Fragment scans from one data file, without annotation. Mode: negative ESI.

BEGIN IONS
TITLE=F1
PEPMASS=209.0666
95.025 999
114.951 23
127.870 297
129.867 106
130.922 38
164.836 92
END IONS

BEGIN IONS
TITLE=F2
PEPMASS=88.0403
51.880 122
58.835 105
64.354 100
65.403 112
70.935 205
81.804 99
84.250 103
88.040 999
END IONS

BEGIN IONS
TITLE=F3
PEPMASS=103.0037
54.454 854
58.325 882
59.916 940
70.512 999
END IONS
